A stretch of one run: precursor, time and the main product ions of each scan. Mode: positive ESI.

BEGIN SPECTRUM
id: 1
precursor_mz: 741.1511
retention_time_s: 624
m/z, intensity
99.0787, 3
117.0885, 3
133.0833, 2
175.1289, 4
233.1740, 4
337.2003, 2
381.2262, 2
389.2427, 2
402.2458, 2
409.2550, 3
417.7533, 2
447.2824, 2
461.2816, 2
463.2713, 2
468.2923, 3
519.8318, 2
533.3469, 3
563.3633, 2
621.4093, 4
692.4607, 2
737.4802, 2
741.1498, 100
END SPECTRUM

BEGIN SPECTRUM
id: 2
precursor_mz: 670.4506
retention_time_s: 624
m/z, intensity
115.0740, 53
117.0880, 59
233.1696, 54
357.2180, 54
361.2115, 64
380.2377, 64
389.2400, 71
395.2425, 100
409.2579, 53
419.2531, 55
424.2635, 86
424.7634, 59
433.2662, 48
438.2780, 63
447.2856, 86
453.2823, 52
477.2905, 77
482.3032, 78
482.8022, 57
505.3237, 58
511.3213, 69
651.4145, 49
END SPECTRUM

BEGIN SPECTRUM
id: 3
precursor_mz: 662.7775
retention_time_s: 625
m/z, intensity
87.0403, 38
108.0836, 30
115.0716, 23
117.0873, 100
157.1197, 31
175.1309, 25
291.2103, 27
313.1954, 26
331.2007, 29
361.2176, 27
371.2304, 24
389.2432, 43
402.2437, 34
430.2725, 24
433.2692, 24
447.2851, 45
491.3060, 25
505.3235, 32
547.3454, 23
563.3693, 26
607.3853, 22
621.3993, 35
END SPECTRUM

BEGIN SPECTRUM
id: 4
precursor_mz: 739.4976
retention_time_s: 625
m/z, intensity
117.0880, 82
375.2247, 82
377.2114, 66
381.2280, 68
388.2373, 69
389.2424, 83
395.2384, 82
402.2494, 64
409.2613, 87
447.2816, 90
449.2614, 68
453.2773, 70
461.2837, 100
467.3035, 86
505.3200, 67
519.3196, 92
621.4027, 81
679.4425, 66
692.4449, 80
723.4727, 63
735.8102, 69
737.4797, 92
END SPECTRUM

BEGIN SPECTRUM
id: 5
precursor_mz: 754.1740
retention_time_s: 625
m/z, intensity
99.0771, 75
115.0746, 43
117.0898, 43
371.2321, 61
380.2340, 52
389.2430, 56
396.2297, 56
409.2579, 73
425.2523, 100
433.2653, 42
438.2797, 63
447.2824, 53
454.2743, 60
483.2891, 53
505.3223, 74
570.3566, 59
621.4049, 62
653.3943, 60
679.4481, 69
726.4587, 57
750.4772, 46
750.8121, 46
END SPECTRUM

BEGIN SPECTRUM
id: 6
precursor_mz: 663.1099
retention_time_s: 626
m/z, intensity
87.0428, 4
99.0778, 4
108.0827, 2
115.0736, 4
117.0891, 4
175.1311, 4
291.2126, 3
389.2462, 5
402.2546, 3
409.7603, 3
431.2718, 3
433.2680, 4
447.2868, 5
467.8025, 2
496.3245, 3
505.3271, 3
549.3466, 3
563.3688, 2
564.3721, 2
608.3833, 3
621.4080, 3
663.1066, 100
END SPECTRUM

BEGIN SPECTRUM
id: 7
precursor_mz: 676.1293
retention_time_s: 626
m/z, intensity
115.0729, 38
117.0899, 76
233.1706, 43
361.2165, 69
366.2253, 72
380.2413, 44
389.2459, 64
395.2432, 45
409.2607, 72
419.2567, 60
424.2650, 69
438.2798, 63
447.2862, 100
453.2888, 56
477.2999, 64
482.3029, 62
491.3085, 49
505.3252, 73
563.3638, 83
593.3755, 46
621.4134, 77
651.4216, 41
END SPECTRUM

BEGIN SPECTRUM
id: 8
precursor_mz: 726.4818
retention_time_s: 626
m/z, intensity
117.0890, 4
186.1226, 3
380.2325, 2
387.2245, 2
389.2448, 3
409.7660, 2
419.2537, 3
439.2699, 3
447.2844, 3
449.2637, 2
453.2912, 3
477.2932, 2
482.3035, 2
497.3134, 3
504.3145, 2
505.3264, 3
526.3312, 3
555.3496, 2
621.4056, 3
678.1176, 2
679.4588, 3
726.4819, 100
END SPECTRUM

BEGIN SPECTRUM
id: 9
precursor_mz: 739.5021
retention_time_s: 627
m/z, intensity
99.0789, 58
151.0824, 56
233.1710, 58
352.2102, 48
371.2325, 54
374.7242, 51
380.2408, 48
389.2447, 58
403.2460, 48
409.2595, 63
432.2665, 67
432.7661, 51
438.2796, 70
447.2835, 94
461.2812, 53
490.3069, 53
491.3127, 60
621.4034, 100
667.4154, 69
679.4507, 68
735.8128, 48
737.4973, 63
END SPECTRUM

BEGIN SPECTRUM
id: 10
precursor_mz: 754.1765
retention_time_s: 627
m/z, intensity
117.0888, 51
133.0827, 45
173.0952, 40
175.1301, 51
215.1574, 48
380.2397, 45
389.2436, 57
396.2324, 52
402.2459, 42
409.2576, 54
409.7608, 49
447.2879, 62
454.7825, 46
512.3179, 89
537.3213, 52
541.3370, 51
677.7778, 41
679.4455, 42
737.4936, 49
750.4857, 43
750.8237, 100
751.1545, 50
END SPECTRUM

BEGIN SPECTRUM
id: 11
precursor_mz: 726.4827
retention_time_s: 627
m/z, intensity
115.0743, 3
117.0900, 3
371.2354, 3
381.2316, 2
389.2440, 3
410.2516, 3
446.2816, 2
447.2848, 2
453.2879, 2
453.7885, 2
468.2943, 4
489.3140, 2
505.3283, 2
511.3279, 2
563.3697, 2
565.3497, 2
619.3890, 2
621.4134, 3
623.3973, 2
679.4488, 2
709.4631, 2
726.4825, 100
END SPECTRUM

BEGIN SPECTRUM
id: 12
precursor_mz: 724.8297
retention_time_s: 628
m/z, intensity
89.0581, 57
117.0904, 98
175.1313, 69
233.1734, 70
313.1954, 71
381.2309, 61
389.2480, 70
409.2619, 59
410.2525, 86
410.7501, 54
439.2737, 100
447.2904, 84
449.2681, 87
453.2859, 58
468.2942, 64
505.3306, 66
526.3390, 65
677.4503, 61
677.7810, 65
679.4545, 65
721.1475, 59
721.4689, 63
END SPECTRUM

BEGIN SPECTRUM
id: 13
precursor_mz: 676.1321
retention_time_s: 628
m/z, intensity
117.0893, 100
147.0969, 36
201.1301, 32
357.2158, 32
361.2141, 42
389.2440, 50
402.2574, 53
409.2585, 50
419.2524, 54
424.2680, 30
431.2690, 39
433.2693, 47
447.2888, 63
453.2831, 35
477.2951, 31
496.3235, 34
505.3282, 45
511.3289, 28
535.3382, 36
563.3727, 69
607.3932, 34
621.4107, 38
END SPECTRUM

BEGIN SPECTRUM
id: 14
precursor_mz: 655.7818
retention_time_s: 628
m/z, intensity
117.0899, 91
233.1722, 67
313.1937, 85
373.2313, 65
375.2328, 72
380.2408, 75
389.2476, 77
402.2517, 74
409.2645, 93
431.2722, 73
431.7770, 86
432.2786, 53
433.2719, 95
438.2801, 52
447.2844, 100
460.2988, 79
460.7939, 55
467.3025, 51
505.3293, 75
518.3350, 59
607.3949, 74
621.4131, 62
END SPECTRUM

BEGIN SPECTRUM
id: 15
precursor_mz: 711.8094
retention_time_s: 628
m/z, intensity
108.0855, 3
115.0735, 3
117.0884, 4
233.1745, 2
371.2389, 3
379.2396, 2
388.7432, 3
395.2418, 3
405.2421, 3
409.2632, 2
417.2601, 3
447.2891, 5
460.2868, 3
504.3198, 2
521.3273, 3
554.3661, 2
563.3658, 3
621.4057, 3
637.4044, 2
662.7748, 2
695.4598, 3
711.8065, 100
END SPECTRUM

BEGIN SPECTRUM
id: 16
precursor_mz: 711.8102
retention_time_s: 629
m/z, intensity
108.0838, 2
117.0896, 3
233.1715, 3
371.2375, 3
388.2385, 3
389.2490, 3
395.2429, 3
409.2599, 4
417.2605, 3
438.2806, 3
446.2789, 4
447.2861, 4
460.2933, 3
463.2864, 3
475.3000, 5
504.3208, 3
621.4082, 4
662.7803, 2
663.4442, 4
679.4575, 2
695.4484, 2
711.8096, 100
END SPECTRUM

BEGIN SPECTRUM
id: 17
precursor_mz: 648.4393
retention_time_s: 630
m/z, intensity
87.0423, 3
115.0742, 3
117.0901, 5
186.1217, 3
233.1734, 2
313.1966, 5
342.2148, 2
351.2226, 2
371.2385, 3
389.2494, 4
409.2633, 4
438.2842, 3
447.2901, 6
467.3050, 3
496.3273, 2
496.8323, 3
505.3345, 6
554.3694, 3
563.3760, 5
564.3780, 3
621.4101, 4
648.4358, 100
END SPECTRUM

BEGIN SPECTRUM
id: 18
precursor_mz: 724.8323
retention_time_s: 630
m/z, intensity
117.0898, 60
313.1953, 88
371.2368, 78
381.2363, 73
389.2500, 72
391.2310, 91
409.2619, 54
410.2519, 72
447.2870, 66
467.2998, 83
468.2964, 88
475.3048, 62
491.3167, 61
496.3247, 55
497.3177, 80
505.3320, 87
526.3362, 60
621.4114, 78
679.4557, 74
721.1445, 67
721.4698, 66
721.8138, 100
END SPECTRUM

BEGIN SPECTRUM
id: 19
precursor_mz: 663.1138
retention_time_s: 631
m/z, intensity
117.0895, 2
331.2065, 2
373.2348, 2
375.2308, 2
380.2407, 2
389.2474, 3
402.2540, 3
409.2653, 3
431.2764, 3
431.7826, 2
433.2742, 2
438.2846, 2
447.2924, 4
460.2959, 3
467.3039, 3
489.3177, 2
491.3178, 3
505.3278, 3
518.8376, 2
563.3729, 2
621.4135, 3
663.1133, 100
END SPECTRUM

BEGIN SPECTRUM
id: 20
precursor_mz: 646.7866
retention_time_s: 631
m/z, intensity
117.0904, 38
175.1326, 33
186.1226, 22
313.1947, 49
331.2064, 29
351.7214, 22
371.2412, 35
380.2458, 38
389.2497, 65
409.2653, 61
409.7663, 38
438.2886, 51
447.2899, 100
467.3049, 43
496.3325, 31
505.3311, 81
506.3381, 26
525.8512, 26
554.3665, 23
563.3747, 71
621.4174, 59
622.4221, 39
END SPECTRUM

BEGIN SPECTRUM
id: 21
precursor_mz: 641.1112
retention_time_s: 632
m/z, intensity
117.0898, 42
175.1340, 39
186.1225, 32
313.1971, 31
351.2226, 28
380.2448, 48
380.7444, 23
389.2483, 68
409.2632, 55
409.7666, 34
438.2816, 48
438.7821, 23
447.2889, 100
467.3062, 51
467.8075, 35
496.3268, 53
496.8288, 35
503.3144, 22
505.3333, 46
554.8777, 22
563.3715, 23
621.4138, 34
END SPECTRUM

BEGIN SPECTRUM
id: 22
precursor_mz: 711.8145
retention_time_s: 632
m/z, intensity
117.0906, 2
175.1333, 2
366.2279, 2
388.2414, 3
389.2508, 2
405.2431, 2
417.2645, 2
438.2862, 2
438.7935, 2
446.2844, 2
446.7865, 2
447.2908, 2
467.3102, 2
475.3020, 2
504.3246, 2
505.3393, 2
533.3466, 2
563.3735, 2
621.4200, 3
637.4106, 2
679.4584, 3
711.8132, 100
END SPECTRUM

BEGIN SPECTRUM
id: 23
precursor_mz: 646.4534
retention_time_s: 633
m/z, intensity
117.0912, 52
175.1326, 32
313.1999, 28
331.2108, 31
351.2237, 30
380.2447, 54
389.2498, 78
390.2525, 34
409.2662, 76
409.7734, 45
429.2835, 36
438.2856, 58
447.2926, 91
467.3084, 49
487.3198, 27
496.3306, 41
505.3336, 100
506.3368, 28
525.3439, 33
563.3756, 54
621.4167, 86
622.4213, 28
END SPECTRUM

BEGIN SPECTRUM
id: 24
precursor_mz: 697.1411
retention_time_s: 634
m/z, intensity
175.1332, 2
361.2198, 2
380.2452, 2
389.2475, 2
395.2501, 3
409.2665, 2
419.2618, 1
424.2732, 3
438.2845, 3
438.7875, 2
447.2922, 4
453.2960, 3
482.3120, 2
496.3247, 2
505.3355, 3
540.8579, 2
563.3774, 2
648.4427, 2
648.7728, 1
651.4279, 2
679.4570, 2
697.1403, 100
END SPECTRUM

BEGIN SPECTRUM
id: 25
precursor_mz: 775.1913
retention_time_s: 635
m/z, intensity
117.0919, 5
157.1240, 3
255.1522, 3
344.2166, 4
381.2343, 4
402.2554, 4
454.7861, 4
483.3071, 5
505.3344, 3
521.3233, 4
555.3645, 4
599.3929, 4
620.9247, 3
697.1331, 5
711.4642, 4
712.1354, 4
726.8248, 6
727.4869, 4
754.5100, 4
765.2833, 3
770.0569, 3
775.1923, 100
END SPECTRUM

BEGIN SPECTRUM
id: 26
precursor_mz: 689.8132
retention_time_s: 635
m/z, intensity
117.0908, 100
313.1978, 50
361.2223, 50
366.2280, 60
380.2508, 71
389.2494, 98
395.2536, 49
409.2656, 66
419.2599, 71
420.2629, 53
424.2710, 48
424.7757, 45
438.2882, 54
447.2906, 84
453.2909, 81
453.7983, 54
459.3082, 49
482.3145, 58
511.3361, 82
540.3561, 52
621.4174, 58
648.4395, 77
END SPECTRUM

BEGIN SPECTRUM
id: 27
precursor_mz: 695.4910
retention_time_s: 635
m/z, intensity
117.0906, 77
380.7476, 36
389.2522, 49
395.2541, 40
409.2681, 45
419.2634, 54
424.2721, 53
438.2886, 57
447.2968, 61
453.2937, 58
467.3069, 56
477.3041, 37
482.3184, 40
496.3302, 39
505.3345, 100
511.8377, 44
563.3753, 58
621.4189, 50
648.1077, 62
648.4418, 67
651.4312, 65
679.4609, 54
END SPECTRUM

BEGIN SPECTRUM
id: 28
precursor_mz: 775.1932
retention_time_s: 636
m/z, intensity
202.1239, 4
215.1452, 4
233.1780, 5
409.2712, 5
425.2643, 4
447.2975, 4
458.3054, 4
467.3114, 4
468.3072, 3
490.8113, 4
512.8320, 3
541.8454, 4
548.8553, 3
577.3732, 4
599.3929, 4
648.0991, 4
679.4601, 4
696.8070, 4
711.4673, 4
757.0320, 3
769.4960, 4
775.1907, 100
END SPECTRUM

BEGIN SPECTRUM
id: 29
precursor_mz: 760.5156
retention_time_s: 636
m/z, intensity
117.0886, 4
313.2013, 3
344.2131, 5
371.2357, 3
373.2415, 5
374.2282, 3
417.2621, 4
419.2627, 4
424.7826, 3
461.2890, 4
468.3054, 3
518.3419, 3
526.8506, 3
535.3499, 3
651.4340, 4
679.4681, 3
711.4853, 5
711.8215, 5
712.1589, 9
737.5099, 3
753.5037, 4
760.5152, 100
END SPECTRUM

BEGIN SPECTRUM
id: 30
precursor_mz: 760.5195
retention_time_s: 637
m/z, intensity
87.0450, 3
151.0876, 2
319.1785, 2
361.2187, 2
380.2545, 2
380.7584, 2
403.2497, 2
409.2718, 3
410.2670, 2
439.2818, 2
462.7934, 2
467.3074, 2
468.3056, 2
490.3150, 3
563.3835, 3
577.3741, 2
621.4232, 2
679.4681, 2
711.4752, 3
711.8154, 3
712.1486, 2
760.5182, 100
END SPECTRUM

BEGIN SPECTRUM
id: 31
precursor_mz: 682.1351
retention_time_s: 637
m/z, intensity
108.0865, 2
179.1166, 3
331.2115, 2
375.2387, 5
389.2527, 3
402.2555, 3
409.2694, 3
431.2831, 4
431.7852, 3
438.2874, 2
447.2954, 3
460.3015, 3
460.8040, 2
467.3095, 3
489.3270, 4
505.3385, 4
563.3837, 4
607.4100, 3
663.1133, 2
665.4497, 3
679.4644, 3
682.1350, 100
END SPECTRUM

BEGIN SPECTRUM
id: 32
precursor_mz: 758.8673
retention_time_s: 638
m/z, intensity
115.0762, 66
117.0913, 71
175.1372, 84
179.1205, 68
403.2522, 88
432.2774, 87
438.2934, 65
460.3028, 79
467.3114, 68
489.3237, 69
490.8152, 100
493.2985, 83
496.3283, 62
497.3196, 79
507.3158, 68
548.3536, 77
607.4035, 78
679.4653, 76
711.8182, 78
737.5056, 69
738.5110, 66
755.5010, 75
END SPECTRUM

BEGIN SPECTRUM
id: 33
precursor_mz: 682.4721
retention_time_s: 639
m/z, intensity
87.0431, 2
375.2403, 2
380.2460, 2
389.2571, 3
402.2616, 2
409.2795, 2
431.2827, 2
433.2875, 3
438.2937, 2
447.2998, 3
460.3044, 2
460.8082, 2
467.8180, 2
489.3205, 3
491.3232, 3
505.3411, 2
518.3525, 2
563.3793, 2
621.4218, 2
665.4526, 3
679.4659, 3
682.4730, 100
END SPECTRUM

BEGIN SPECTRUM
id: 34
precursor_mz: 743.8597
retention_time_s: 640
m/z, intensity
115.0762, 33
117.0927, 34
133.0889, 27
381.2408, 28
391.2356, 30
453.2962, 32
463.2966, 31
467.3163, 26
468.8050, 30
496.8418, 30
504.3324, 27
505.3426, 28
549.3663, 27
555.3705, 34
621.4232, 26
696.8104, 33
697.1435, 100
697.4820, 59
697.8142, 33
740.4957, 39
740.8397, 26
741.5039, 41
END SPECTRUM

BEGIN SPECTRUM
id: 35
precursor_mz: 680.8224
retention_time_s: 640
m/z, intensity
117.0916, 66
175.1362, 46
375.2425, 54
389.2565, 75
402.2663, 84
409.2736, 95
431.2871, 77
433.2839, 80
438.2945, 61
447.2987, 100
460.3031, 73
467.3136, 73
489.3269, 68
489.8293, 44
496.3356, 71
505.3407, 85
518.3476, 46
525.3573, 66
549.3696, 52
554.3813, 45
563.3840, 69
607.4134, 56
END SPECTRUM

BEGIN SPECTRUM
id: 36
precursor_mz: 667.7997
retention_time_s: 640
m/z, intensity
117.0947, 5
137.1065, 3
157.1248, 4
175.1351, 3
233.1782, 4
323.2113, 3
331.2141, 3
371.2408, 5
389.2535, 8
400.2774, 3
409.2743, 5
438.2938, 6
447.2993, 8
467.3207, 6
467.8223, 3
496.3330, 3
505.3401, 7
525.3589, 3
563.3847, 6
621.4274, 5
622.4324, 4
667.7983, 100
END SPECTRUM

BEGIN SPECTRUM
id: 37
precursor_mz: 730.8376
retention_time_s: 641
m/z, intensity
99.0836, 4
115.0770, 4
117.0927, 3
175.1368, 7
197.1193, 3
347.2086, 3
351.2257, 3
388.2504, 4
389.2588, 3
446.2893, 3
453.7957, 4
475.3157, 3
475.8153, 3
482.3167, 3
621.4260, 4
679.4738, 4
682.1357, 7
682.4766, 17
682.8045, 7
683.1472, 3
683.4856, 4
730.8396, 100
END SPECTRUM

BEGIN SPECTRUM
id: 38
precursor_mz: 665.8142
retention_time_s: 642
m/z, intensity
117.0937, 57
175.1374, 33
313.2045, 32
331.2156, 28
371.2513, 33
380.2530, 62
389.2578, 100
409.2724, 61
438.2967, 84
438.7983, 26
447.3030, 70
467.3173, 56
467.8191, 28
496.3398, 51
496.8391, 49
505.3445, 46
525.3570, 44
525.8591, 26
563.3898, 40
621.4294, 57
641.4499, 25
663.1250, 29
END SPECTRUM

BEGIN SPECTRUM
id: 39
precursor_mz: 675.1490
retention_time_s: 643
m/z, intensity
157.1091, 39
373.2434, 34
375.2424, 54
389.2596, 37
402.2661, 34
409.2744, 33
409.7771, 36
431.2860, 63
431.7918, 31
433.2856, 52
438.2951, 100
438.8013, 33
447.3005, 59
460.3041, 63
467.3189, 54
467.8152, 37
489.3298, 47
496.3359, 43
496.8488, 34
518.3484, 37
621.4275, 32
665.4557, 33
END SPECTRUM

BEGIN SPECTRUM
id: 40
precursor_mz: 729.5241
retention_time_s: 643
m/z, intensity
117.0923, 43
157.1269, 40
175.1372, 35
313.2047, 47
371.2438, 32
402.2655, 33
405.2532, 33
409.2711, 44
417.2726, 45
419.2686, 34
424.7821, 31
438.2932, 39
446.2904, 34
447.3015, 49
475.3197, 34
491.3263, 32
505.3448, 40
533.3570, 57
679.4705, 35
682.1415, 59
682.4747, 100
682.8101, 59
END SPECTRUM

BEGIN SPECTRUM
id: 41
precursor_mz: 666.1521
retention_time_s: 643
m/z, intensity
117.0936, 62
175.1381, 40
186.1299, 43
233.1803, 36
331.2142, 40
351.2317, 43
371.2480, 46
380.2533, 45
380.7550, 33
389.2579, 88
409.2778, 57
409.7788, 32
438.2986, 65
438.8027, 36
447.3037, 88
467.8203, 33
496.3376, 51
496.8395, 39
505.3479, 89
506.3487, 42
563.3872, 64
621.4321, 100
END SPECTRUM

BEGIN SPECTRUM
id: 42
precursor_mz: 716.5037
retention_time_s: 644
m/z, intensity
115.0787, 4
157.1266, 4
186.1296, 4
342.7320, 4
375.2423, 4
380.2550, 4
409.7782, 4
419.2744, 6
438.2935, 4
447.3033, 4
482.3272, 7
505.3453, 4
511.8450, 5
593.3972, 6
667.4692, 5
667.8043, 4
668.1363, 6
668.4690, 5
668.8151, 4
669.1340, 4
697.1626, 6
716.5039, 100
END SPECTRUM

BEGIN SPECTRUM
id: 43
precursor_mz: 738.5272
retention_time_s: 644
m/z, intensity
89.0609, 21
117.0923, 24
175.1370, 24
186.1277, 28
187.1181, 26
381.2397, 25
389.2584, 21
439.2846, 26
449.2901, 33
497.3368, 25
505.3409, 31
525.3444, 21
526.3516, 32
555.3774, 26
621.4320, 25
667.4626, 43
682.1434, 100
682.4784, 81
682.8110, 76
683.1476, 22
697.1533, 21
736.1709, 21
END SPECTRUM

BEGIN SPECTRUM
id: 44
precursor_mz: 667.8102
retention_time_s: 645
m/z, intensity
117.0933, 3
175.1371, 2
313.2062, 2
351.2336, 1
351.7375, 2
371.2488, 1
380.2578, 3
380.7566, 1
389.2638, 3
409.2787, 3
429.2971, 2
438.2990, 4
438.8013, 2
447.3065, 4
467.3262, 3
467.8234, 2
496.3448, 3
505.3501, 3
525.3649, 1
563.3919, 3
621.4355, 4
667.8099, 100
END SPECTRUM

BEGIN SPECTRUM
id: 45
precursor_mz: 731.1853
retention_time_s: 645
m/z, intensity
359.2320, 2
375.2463, 2
380.2562, 2
388.2564, 2
389.2612, 3
409.2803, 2
417.2762, 2
446.2939, 3
446.7987, 3
447.3069, 4
467.3200, 3
467.8193, 2
475.8208, 2
482.3227, 2
504.3391, 4
504.8457, 3
505.3440, 2
665.4593, 2
679.4794, 2
682.4786, 2
695.4768, 2
731.1854, 100
END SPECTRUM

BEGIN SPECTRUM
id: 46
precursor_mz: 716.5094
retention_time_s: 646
m/z, intensity
175.1371, 2
380.2557, 3
389.2599, 2
395.2600, 3
395.7631, 2
409.2784, 2
419.2718, 3
424.2838, 4
447.3062, 2
467.3242, 2
477.3134, 2
482.3266, 3
505.3494, 3
511.3538, 2
511.8475, 2
540.3622, 2
667.4738, 3
667.8068, 4
668.1439, 5
679.4814, 3
709.4929, 2
716.5094, 100
END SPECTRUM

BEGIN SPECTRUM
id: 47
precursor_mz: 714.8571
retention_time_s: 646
m/z, intensity
117.0929, 33
175.1397, 31
331.2207, 33
361.2293, 33
366.2435, 41
395.2638, 50
409.2801, 53
419.2735, 41
431.2969, 40
438.2963, 46
447.3053, 53
453.3044, 44
467.3258, 52
505.3469, 36
511.3509, 43
511.8569, 32
518.3533, 35
667.4697, 90
667.8112, 100
668.1419, 77
668.4854, 48
668.8123, 32
END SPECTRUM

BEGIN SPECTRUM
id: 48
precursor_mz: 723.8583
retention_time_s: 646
m/z, intensity
115.0777, 20
313.2048, 26
388.2562, 27
388.7581, 17
389.2609, 28
405.2581, 28
409.2810, 18
429.3011, 25
446.2991, 48
453.3040, 25
463.3019, 18
504.3580, 21
505.3510, 17
533.3629, 22
619.4227, 23
620.4210, 27
667.4727, 58
667.8054, 100
668.1389, 43
668.4688, 31
682.1447, 37
682.4858, 22
END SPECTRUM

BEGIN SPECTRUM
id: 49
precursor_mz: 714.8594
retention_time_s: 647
m/z, intensity
115.0785, 33
117.0946, 29
389.2659, 36
395.2660, 35
395.7618, 25
409.2798, 25
419.2771, 24
424.2849, 29
431.2995, 23
438.3011, 28
447.3091, 44
453.3088, 29
453.8112, 25
496.3460, 23
511.3494, 26
621.4394, 31
651.4472, 25
667.4769, 68
667.8076, 100
668.1444, 67
668.4790, 35
712.1627, 24
END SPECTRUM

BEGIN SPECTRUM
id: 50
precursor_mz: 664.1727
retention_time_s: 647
m/z, intensity
117.0952, 58
186.1295, 37
313.2110, 37
331.2207, 30
371.2549, 34
380.2591, 74
380.7597, 35
389.2641, 94
409.2804, 100
409.7794, 50
438.3024, 91
447.3093, 83
467.3262, 70
467.8269, 38
487.3414, 29
496.3441, 54
496.8472, 32
505.3534, 62
525.3682, 37
554.3890, 29
563.3985, 47
621.4402, 54
END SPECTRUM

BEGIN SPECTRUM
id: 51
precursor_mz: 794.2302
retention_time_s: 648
m/z, intensity
117.0936, 6
367.2308, 11
393.2362, 8
425.7834, 8
433.2877, 6
445.3116, 8
461.3039, 8
483.8231, 7
505.3502, 6
577.9049, 7
583.4027, 7
628.4252, 9
635.4481, 7
667.7953, 8
684.4598, 6
716.1803, 13
716.5162, 8
716.8573, 8
729.5116, 6
745.8630, 17
746.5219, 13
794.2260, 100
END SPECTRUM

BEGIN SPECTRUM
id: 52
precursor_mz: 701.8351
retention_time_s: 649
m/z, intensity
97.0685, 5
99.0835, 4
117.0951, 4
137.1091, 5
179.1306, 4
186.1292, 4
233.1809, 4
313.2085, 6
389.2630, 4
402.2760, 8
431.2993, 6
433.2962, 5
438.2993, 5
447.3132, 5
460.3142, 4
488.3238, 4
489.3269, 8
489.8399, 5
612.4319, 4
621.4392, 5
682.8186, 4
701.8349, 100
END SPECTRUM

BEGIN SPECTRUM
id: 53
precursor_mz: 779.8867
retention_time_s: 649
m/z, intensity
371.2603, 5
375.2393, 5
402.2796, 5
432.2782, 5
467.3242, 7
490.3284, 5
491.3260, 8
504.8298, 5
548.3776, 5
562.3824, 5
577.3770, 6
667.8116, 13
668.1453, 5
702.1702, 6
716.5103, 5
730.8599, 5
731.1854, 10
731.5286, 9
731.8597, 6
732.2039, 6
735.1904, 6
779.8882, 100
END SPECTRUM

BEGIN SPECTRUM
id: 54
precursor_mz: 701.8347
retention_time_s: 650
m/z, intensity
87.0465, 2
351.2363, 2
373.2489, 3
389.2585, 3
402.2774, 3
409.7823, 2
431.7939, 2
433.2897, 2
460.3181, 4
467.3198, 2
467.8210, 3
489.3373, 3
503.3263, 2
518.3568, 4
518.8619, 4
525.3802, 2
563.3929, 3
665.4653, 2
666.4799, 2
679.4803, 4
680.4744, 2
701.8354, 100
END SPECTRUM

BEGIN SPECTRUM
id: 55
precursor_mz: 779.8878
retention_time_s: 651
m/z, intensity
380.2585, 5
389.2614, 5
432.2750, 4
438.3089, 5
447.3047, 4
461.3042, 6
525.3687, 4
555.3745, 4
563.3986, 5
621.4364, 5
642.9459, 4
667.8014, 5
679.4718, 4
702.1831, 4
716.1693, 4
716.5072, 5
730.8492, 6
731.1907, 5
731.8585, 4
731.8751, 4
737.5219, 5
779.8880, 100
END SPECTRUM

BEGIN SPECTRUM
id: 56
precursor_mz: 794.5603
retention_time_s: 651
m/z, intensity
186.1316, 7
233.1829, 6
377.2414, 8
396.2506, 8
425.2749, 6
432.7815, 7
460.3242, 6
483.8191, 7
496.3391, 7
505.3511, 7
512.3425, 9
519.3628, 9
525.3687, 7
621.4438, 6
667.4339, 6
668.1414, 10
701.4916, 14
716.1744, 7
716.4967, 10
717.1789, 7
745.8928, 6
794.5628, 100
END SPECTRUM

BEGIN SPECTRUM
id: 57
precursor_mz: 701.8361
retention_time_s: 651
m/z, intensity
117.0951, 4
317.2028, 2
373.2487, 2
375.2562, 2
380.2549, 2
389.2658, 2
402.2751, 2
409.2787, 3
431.2883, 2
447.3052, 3
460.3123, 3
460.8140, 2
467.3213, 3
491.3340, 3
505.3551, 2
547.3796, 3
563.3932, 2
607.4279, 3
621.4454, 2
665.4667, 2
679.4827, 2
701.8361, 100
END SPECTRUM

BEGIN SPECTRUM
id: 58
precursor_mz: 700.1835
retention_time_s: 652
m/z, intensity
117.0952, 61
175.1385, 63
186.1285, 55
373.2514, 65
380.2570, 46
389.2675, 73
409.2797, 56
409.7809, 54
431.2923, 100
433.2913, 82
438.3028, 58
438.8033, 71
447.3074, 52
460.3148, 70
467.3211, 61
487.8453, 43
489.3431, 56
525.3671, 45
607.4244, 60
621.4388, 47
679.4847, 49
696.9811, 48
END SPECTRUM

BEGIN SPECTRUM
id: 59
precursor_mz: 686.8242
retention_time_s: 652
m/z, intensity
108.0875, 5
117.0932, 6
175.1377, 6
233.1841, 4
313.2103, 5
379.2493, 5
380.2563, 5
389.2650, 6
400.2776, 4
437.2868, 6
438.3048, 10
447.3057, 10
448.3138, 7
467.3266, 5
496.3454, 8
563.3978, 6
619.4223, 4
667.4838, 10
667.8063, 13
668.1357, 6
679.4849, 7
686.8252, 100
END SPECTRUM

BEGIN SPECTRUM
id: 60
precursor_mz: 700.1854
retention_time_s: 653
m/z, intensity
115.0793, 43
255.1612, 43
373.2500, 40
402.2750, 67
409.2822, 46
409.7850, 40
431.2967, 74
433.2941, 62
438.3052, 54
438.8076, 57
447.3088, 100
460.3219, 54
460.8212, 44
489.3400, 46
496.3487, 55
505.3541, 40
563.3970, 67
621.4426, 46
679.4852, 60
696.7296, 41
696.9881, 51
697.2368, 47
END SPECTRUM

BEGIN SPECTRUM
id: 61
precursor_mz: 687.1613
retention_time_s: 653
m/z, intensity
117.0958, 7
175.1387, 4
186.1308, 3
342.2332, 3
351.2335, 4
380.2597, 5
380.7599, 3
389.2652, 8
409.2827, 4
438.3056, 3
447.3082, 8
467.3237, 7
467.8286, 3
496.3457, 3
505.3585, 5
561.3898, 3
563.4006, 4
621.4411, 6
667.4814, 7
667.8105, 5
685.4830, 4
687.1611, 100
END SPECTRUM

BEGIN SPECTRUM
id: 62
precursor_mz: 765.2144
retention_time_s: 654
m/z, intensity
115.0799, 4
150.1019, 3
215.1528, 3
233.1821, 4
333.1987, 3
380.2560, 3
381.2473, 4
402.2809, 3
447.3055, 3
505.3499, 2
525.3735, 3
553.3806, 2
554.3905, 2
584.4040, 3
623.4220, 2
701.8296, 4
702.5012, 3
716.1765, 3
716.5147, 3
717.1830, 5
737.5313, 3
765.2128, 100
END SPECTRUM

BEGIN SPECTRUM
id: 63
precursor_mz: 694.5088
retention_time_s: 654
m/z, intensity
117.0946, 47
175.1377, 37
313.2093, 38
351.2350, 36
373.2479, 50
375.2495, 39
380.2602, 36
389.2649, 65
402.2744, 36
409.2813, 87
431.2958, 100
438.3092, 49
447.3100, 42
460.3161, 37
461.3167, 34
467.3274, 55
489.3326, 42
489.8368, 51
491.3338, 33
496.3469, 46
525.3689, 40
607.4206, 40
END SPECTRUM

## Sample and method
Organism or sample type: Mus musculus
Acquired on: maXis
Study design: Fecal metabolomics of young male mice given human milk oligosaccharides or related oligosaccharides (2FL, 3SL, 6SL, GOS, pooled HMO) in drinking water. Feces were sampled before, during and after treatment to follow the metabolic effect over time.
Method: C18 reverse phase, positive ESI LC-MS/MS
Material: feces
Treatment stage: Post-treatment
Time: day after treatment: d12
Treatment: drinking water only (control)
